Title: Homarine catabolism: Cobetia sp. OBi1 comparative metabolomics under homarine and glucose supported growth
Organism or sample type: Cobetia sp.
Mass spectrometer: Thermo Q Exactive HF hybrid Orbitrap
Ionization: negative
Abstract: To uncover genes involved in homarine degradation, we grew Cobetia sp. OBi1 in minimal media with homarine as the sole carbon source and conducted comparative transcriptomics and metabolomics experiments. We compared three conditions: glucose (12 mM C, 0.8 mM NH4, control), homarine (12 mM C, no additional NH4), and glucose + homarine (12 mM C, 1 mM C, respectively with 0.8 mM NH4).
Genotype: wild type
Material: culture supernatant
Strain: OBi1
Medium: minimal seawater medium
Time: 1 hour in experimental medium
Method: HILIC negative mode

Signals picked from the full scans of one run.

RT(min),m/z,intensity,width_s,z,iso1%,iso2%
16.86,90.970,6.9e5,4,-,-,-
16.92,62.996,8.2e6,879,-,-,-
16.96,66.009,4.6e5,5,-,-,-
17.03,90.970,7.8e5,6,-,-,-
17.10,137.940,8.8e5,77,-,-,-
17.13,61.996,7.0e5,11,-,-,-
17.16,66.009,5.2e5,12,-,-,-
17.18,145.051,1.1e6,12,-,-,-
17.18,122.035,5.7e5,23,-,-,-
17.19,91.029,1.1e6,68,-,-,-
17.19,131.036,7.0e5,11,-,-,-
17.23,135.944,2.3e6,316,1,4,-
17.42,137.940,8.3e5,14,-,-,-
17.43,83.024,1.7e6,30,-,-,-
17.43,90.970,7.8e5,9,-,-,-
17.46,61.987,7.2e6,4,-,-,-
17.54,80.964,1.2e6,11,-,-,-
17.61,158.008,8.5e5,263,-,-,-
17.67,109.040,2.1e6,88,-,-,-
17.67,132.056,1.4e6,26,-,-,-
17.67,80.964,1.2e6,25,-,-,-
17.69,204.989,5.6e5,15,2,18,-
17.73,61.996,7.5e5,22,-,-,-
17.77,131.036,7.0e5,4,-,-,-
17.77,130.040,5.7e5,6,-,-,-
17.77,157.051,5.3e5,4,-,-,-
17.78,122.035,6.3e5,5,-,-,-
17.80,61.987,2.6e6,11,-,-,-
17.81,137.940,7.5e5,43,-,-,-
17.86,66.009,5.0e5,6,-,-,-
17.92,90.970,9.1e5,19,-,-,-
18.16,90.970,8.5e5,4,-,-,-
18.29,90.970,8.4e5,9,-,-,-
18.32,136.051,8.3e5,20,-,-,-
18.32,92.024,8.1e5,20,-,-,-
18.32,82.029,7.4e5,21,-,-,-
18.32,148.051,7.2e5,19,-,-,-
18.32,122.035,6.4e5,25,-,-,-
18.32,134.035,5.9e5,14,-,-,-
18.32,66.009,5.7e5,12,-,-,-
